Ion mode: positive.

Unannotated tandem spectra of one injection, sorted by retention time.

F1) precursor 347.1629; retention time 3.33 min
120.0840 466
122.0592 496
133.0883 496
158.1031 503
159.1208 570
162.0944 570
163.0510 518
168.0648 488
174.0907 540
193.0150 992
195.0890 481
200.0598 607
200.9475 570
202.0946 481
204.0634 733
211.0297 584
218.0636 525
222.0749 784
230.0741 710
232.9873 511
243.0329 474
249.0263 525
261.0322 555
265.9886 481
277.0725 503
282.1207 503
285.0767 681
347.1583 999

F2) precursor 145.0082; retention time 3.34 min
88.9517 660
91.0550 322
92.0566 314
97.9586 917
97.9924 660
98.9760 322
100.9978 512
104.0103 917
105.9493 396
106.0068 537
106.9637 396
107.0501 231
115.9182 429
115.9675 388
116.0039 371
116.9340 471
117.9346 165
122.0192 669
124.0183 603
126.9713 330
128.9886 842
129.9782 570
132.9699 438
133.9783 503
134.0668 561
134.9441 999
142.0327 471
142.9806 396

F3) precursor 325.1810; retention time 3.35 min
105.0703 113
108.0851 99
126.0926 619
136.0769 999
137.0611 461
137.0811 106
140.0803 95
155.0872 87
164.0724 490
165.0526 205
166.0580 112
168.0003 89
178.0634 94
182.0827 378
183.0854 181
190.0609 135
203.0094 120
212.0776 110
217.0801 132
222.1105 111
244.0018 90
250.1096 118
262.9260 124
267.0673 108
274.1156 145
281.1054 100
281.1287 90
309.1046 120

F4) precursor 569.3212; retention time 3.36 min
110.0692 144
140.1416 142
157.1038 153
171.1115 134
196.0046 134
199.1320 134
216.0346 136
219.0845 157
255.1118 142
287.0998 153
313.1555 146
335.0582 136
335.2039 153
388.1684 146
406.6513 138
407.1692 157
409.9609 146
434.3746 140
438.6615 146
441.4002 140
442.4545 151
452.1775 138
480.0034 138
481.8583 220
482.0898 138
504.0429 153
506.9514 170
569.3230 999

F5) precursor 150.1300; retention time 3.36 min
93.0772 125
106.0661 114
107.0728 118
116.9327 125
117.0717 140
120.0810 241
123.1014 133
133.9216 30
134.0989 500
134.1208 107
135.0433 88
135.1055 999
136.1079 101
146.1560 49
150.1301 180

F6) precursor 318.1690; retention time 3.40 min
121.9977 807
134.9431 999
150.0944 711
152.9557 624
161.0963 663
164.0698 605
166.0994 634
170.0132 672
173.0864 682
199.0365 615
200.1021 634
212.9207 903
213.0874 605
230.9413 663
232.1465 864
233.0419 624
238.0358 605
246.1079 663
253.1195 634
257.1120 932
259.0655 615
268.1155 701
270.1136 624
270.9319 701
292.9019 817
297.9405 615
299.1027 605
316.1972 960

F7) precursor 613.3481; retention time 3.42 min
107.0852 208
136.0798 308
162.0918 176
186.0969 179
187.1463 176
217.1212 190
226.0707 193
248.0662 182
258.1054 182
280.1352 211
280.1752 193
306.1689 185
319.1233 208
320.1035 179
333.6644 190
336.1884 217
374.9706 182
383.2007 190
394.2263 185
430.1789 179
437.4994 205
445.5073 202
453.2022 193
466.1692 240
519.1403 202
582.2713 182
592.7147 240
613.3502 999

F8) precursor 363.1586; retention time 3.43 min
120.0099 573
120.0435 521
126.0647 507
129.0225 573
147.9830 735
149.0630 999
185.0113 478
186.0969 485
195.1334 646
202.1257 881
206.9930 521
211.0904 507
216.1084 514
217.1212 588
230.0439 492
230.9836 485
237.0890 492
243.1123 514
260.0755 536
261.0843 500
268.0439 514
274.1023 558
281.1021 529
284.8809 632
297.9024 478
302.8869 727
318.1659 595
321.8935 632

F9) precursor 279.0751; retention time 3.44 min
103.0543 447
120.0796 397
130.0894 379
134.9434 769
156.0354 440
162.9240 391
175.0083 403
178.0412 509
180.9475 602
182.0199 391
183.0982 385
186.0670 428
198.9607 440
199.1601 403
201.0886 447
201.9277 379
201.9927 397
210.0594 453
211.0470 465
212.9471 502
213.9191 999
215.0602 478
220.1396 428
224.9231 739
226.0737 416
238.0480 490
250.0355 447
254.9561 403

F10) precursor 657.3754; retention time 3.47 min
115.0862 59
123.0507 72
155.0352 56
171.1152 54
181.0840 56
197.0871 57
245.2002 60
282.1508 54
285.1237 56
323.0764 54
325.0756 77
331.0919 59
356.2196 75
372.1780 55
405.0155 66
406.1097 57
411.0929 68
437.2098 63
464.1347 55
468.0402 54
519.9659 67
527.1060 55
541.3887 66
574.7131 66
638.3034 56
655.2194 67
655.2686 65
657.3758 999

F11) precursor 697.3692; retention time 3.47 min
147.0452 250
155.1170 289
173.0943 263
212.0892 241
243.1322 284
311.0671 258
323.1039 301
324.1290 245
359.1593 327
406.2260 258
413.2782 250
439.1744 258
463.2776 250
474.1057 289
528.6653 370
537.0493 263
539.9727 331
544.4911 284
565.9395 271
576.0402 250
582.2184 396
583.2658 267
600.4777 258
603.2167 241
620.5797 245
677.8358 280
694.2765 267
697.3619 999

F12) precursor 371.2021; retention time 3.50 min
101.0719 580
123.0432 563
133.0922 630
143.0687 764
155.0761 898
197.0704 596
207.0760 563
210.1156 999
211.0788 663
212.0928 755
232.0738 630
240.0666 764
250.0417 554
252.1357 907
255.0769 554
255.8753 580
275.0422 554
299.9190 647
301.9836 638
333.1956 999
336.8828 588
338.6524 563
347.1783 672
349.6617 638
353.1238 840
361.2140 604
361.8762 580
369.1505 731

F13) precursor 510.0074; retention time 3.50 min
110.0734 542
126.0960 550
178.0943 542
180.1052 584
187.0783 576
251.1223 542
317.1195 533
369.2046 618
371.8824 931
376.1817 576
378.1296 957
380.8707 533
381.1659 567
387.0204 533
387.1770 533
388.3409 567
394.0800 694
407.1652 550
412.4671 542
419.2814 542
433.0980 618
435.7071 542
436.2265 550
468.1263 999
470.8171 660
507.1917 923
507.3458 550
507.7320 745

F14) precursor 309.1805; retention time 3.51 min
96.0478 623
105.0764 697
137.0606 669
138.0948 861
139.0420 660
142.0280 596
145.0897 632
153.0714 715
161.0723 641
164.0729 935
166.0927 715
170.0833 651
175.0557 586
182.0951 614
188.1196 614
193.1148 578
201.0604 586
217.1681 578
224.9332 623
229.9232 724
232.0374 596
237.0266 614
240.0388 623
269.9225 651
272.8911 999
288.1630 596
288.9270 742
295.1200 614

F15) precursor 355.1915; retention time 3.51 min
109.0859 36
120.0446 36
126.0935 68
131.0537 42
136.0767 140
137.0866 57
138.0566 78
139.0411 39
148.0408 36
152.0708 72
154.0914 41
164.0772 46
166.0523 143
180.0679 115
184.0620 68
194.1200 32
194.9127 48
196.0999 999
197.1010 99
198.0778 137
212.0903 63
212.9168 37
222.1025 34
238.0396 39
276.8936 36
312.9216 37
326.0128 34

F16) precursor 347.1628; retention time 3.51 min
127.0992 205
141.1068 205
148.0740 344
149.9968 223
164.0717 269
166.0840 205
169.0596 356
177.0514 196
193.0491 269
204.0658 999
205.0752 205
210.0536 269
220.0384 293
222.0461 208
224.0266 214
238.0403 250
238.0849 214
239.1086 217
241.0853 199
245.0195 214
245.8707 199
249.0766 269
256.0586 214
260.0787 199
264.2161 208
269.1276 214
270.0515 338
347.1624 899

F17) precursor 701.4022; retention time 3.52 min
126.0915 64
227.2692 75
230.0258 70
237.0848 68
240.0913 74
304.0935 67
343.1537 67
377.1241 75
381.2164 80
388.2272 65
393.1443 71
412.1842 85
438.2406 66
468.0489 87
487.1676 75
519.2446 74
534.0464 69
542.2643 82
548.6507 73
568.2476 80
597.8812 90
598.8305 82
603.3389 68
630.7147 73
637.1486 81
642.6915 65
698.3044 66
701.4010 999

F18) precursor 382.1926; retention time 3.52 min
113.0711 280
126.0954 447
170.0988 251
177.0997 247
180.1025 243
182.0847 247
203.0854 236
220.0312 338
238.0423 552
240.0615 414
252.0820 254
256.0496 541
261.0843 261
272.0895 243
286.0789 243
286.1799 254
287.1031 261
301.0782 269
313.1545 240
331.0883 261
340.1593 247
341.3643 240
360.0877 261
361.1157 247
363.1262 240
366.1117 334
372.1301 363
382.1946 999

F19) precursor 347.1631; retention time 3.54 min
114.0445 355
123.0418 333
124.0860 307
134.0622 311
155.0847 302
172.1216 294
175.1110 364
178.0598 311
183.9988 324
191.0901 302
196.9223 302
204.0658 999
205.0427 298
205.0771 464
210.0470 298
212.0689 315
213.0135 421
214.0122 315
242.1166 289
243.0360 311
245.8363 294
250.9461 346
269.9239 342
301.0678 289
317.0329 548
343.0992 289
345.2140 298
347.1625 727

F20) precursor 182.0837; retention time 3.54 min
87.0326 260
91.0531 216
93.0692 292
97.9585 204
97.9730 180
101.9510 232
109.0464 212
120.9514 236
122.9545 272
124.9744 244
127.9442 272
130.0667 224
131.0787 192
133.9781 599
134.9445 424
136.0772 999
136.9441 256
138.9613 256
140.9610 491
150.0358 252
150.9587 224
156.9616 232
156.9791 176
158.9722 448
168.9613 96
169.9224 228
170.9674 228
176.9849 456

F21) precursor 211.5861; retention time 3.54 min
97.9604 311
99.0611 308
106.9644 639
111.0129 221
115.9733 195
116.0404 197
122.9524 349
123.0501 264
124.9756 360
133.9806 999
134.9474 203
134.9832 366
140.9614 401
142.9864 378
153.0000 215
154.9609 465
161.0420 200
163.0586 209
166.0441 212
168.9523 276
173.0629 203
174.0274 476
176.9842 360
186.9674 386
192.0364 218
194.9911 378
196.0336 226
210.0468 552

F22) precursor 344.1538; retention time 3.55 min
123.0440 278
125.0411 286
133.0653 290
151.0614 465
182.0683 265
185.0964 307
204.0659 999
206.0920 282
215.0908 273
227.0683 273
233.1483 346
234.9416 295
242.0441 295
252.0409 273
255.0713 359
256.0493 495
256.0823 333
262.8688 273
281.0353 312
285.0498 286
287.1099 290
287.9434 286
288.9913 299
311.9136 512
313.9238 286
314.9013 269
329.1610 290
342.2128 290

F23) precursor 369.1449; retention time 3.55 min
109.0859 688
129.9850 613
146.0590 603
161.0445 622
165.0735 698
167.0858 622
168.0622 613
174.0828 659
178.0571 659
181.1322 613
203.0236 650
205.0619 848
224.0524 641
229.0655 782
231.0763 641
233.0359 707
235.0728 622
241.0574 641
246.1141 999
250.1425 613
267.1232 641
278.9673 726
305.1286 735
311.0776 744
317.1302 735
321.1263 933
325.8583 679
352.1446 792

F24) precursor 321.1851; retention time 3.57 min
105.0335 248
108.0809 999
121.0411 211
121.0696 221
126.0954 445
127.0274 231
130.0486 265
133.0892 408
137.0862 336
167.0781 217
176.1185 224
178.0518 221
190.0214 245
190.0708 235
196.0985 849
197.1023 340
210.0277 245
217.1271 228
222.1535 224
238.0358 228
252.0558 241
253.1258 224
258.0364 214
260.8846 214
260.9171 217
275.0785 217
305.8590 221
312.9302 330

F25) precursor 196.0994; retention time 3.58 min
102.0486 120
103.9634 143
105.0233 120
108.0843 160
109.0859 123
116.9308 115
116.9727 130
123.0109 143
131.0127 180
134.9409 215
137.0815 180
138.0619 170
138.9540 315
142.0801 160
143.0759 118
148.0775 120
148.9482 183
148.9870 130
153.0468 148
154.0900 155
154.9509 130
156.9627 999
158.0256 118
160.9940 160
170.9695 165
174.9744 496
181.1590 125
194.1034 123

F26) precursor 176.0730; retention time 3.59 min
90.9771 108
103.0562 196
104.0579 112
116.9425 104
117.0562 124
120.9579 108
122.9491 177
124.9899 104
128.0515 159
130.0645 999
130.0849 131
131.0035 110
131.0716 114
134.9449 226
135.9630 114
138.9578 237
139.0083 108
139.9579 131
141.9537 110
148.9652 128
150.0285 120
150.9596 108
152.9557 118
156.9653 330
157.9805 100
161.0471 126
163.1120 122
163.9952 114

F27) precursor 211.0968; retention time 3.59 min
88.9533 270
97.9593 341
99.0869 262
106.9644 521
115.9712 748
124.0417 262
124.9740 999
125.9530 255
125.9898 588
126.0926 713
127.9419 302
133.9813 725
140.9606 772
142.9867 259
145.9523 321
146.0766 286
147.0838 255
153.9912 325
157.0539 278
158.9711 396
170.0158 274
173.0524 251
174.0257 529
183.0740 255
184.0312 302
186.9672 619
192.0341 274
194.9147 345

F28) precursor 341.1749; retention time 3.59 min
110.0630 75
122.0611 71
124.0760 125
135.0711 102
136.0776 583
138.9825 72
152.0770 129
163.1222 69
164.0722 999
165.0764 185
176.1053 72
182.0828 124
208.0193 73
210.0133 69
217.9636 84
230.9406 95
232.9964 78
254.1052 81
255.1436 70
270.0253 83
275.8977 71
290.9044 122
302.1773 89
304.0796 71
312.9408 71
317.0983 69
321.1084 79
325.8691 92

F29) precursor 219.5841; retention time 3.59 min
96.0478 345
97.9904 514
99.9923 450
101.9494 999
107.0513 461
108.0470 374
134.0990 380
134.9430 935
135.1104 421
136.0768 368
140.9579 368
141.0737 386
148.0557 380
150.0310 415
151.1348 397
152.0660 391
152.9532 795
171.0059 356
174.0242 783
179.0145 356
181.0385 368
182.9986 409
184.0690 374
185.0612 356
192.0379 759
196.0380 403
207.0703 391
210.0392 485

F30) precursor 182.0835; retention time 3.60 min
88.9517 438
91.0603 554
97.9570 525
97.9924 335
98.9819 292
100.9339 343
101.9544 510
104.0101 372
106.9616 445
111.0486 314
116.9324 999
122.9503 955
124.9763 460
126.9601 299
133.9815 474
134.9422 591
135.0456 445
138.9637 824
140.9592 729
142.9836 489
150.9514 452
152.9532 335
153.9739 460
155.0377 372
158.9730 518
169.9016 372
172.9666 365
176.9820 685
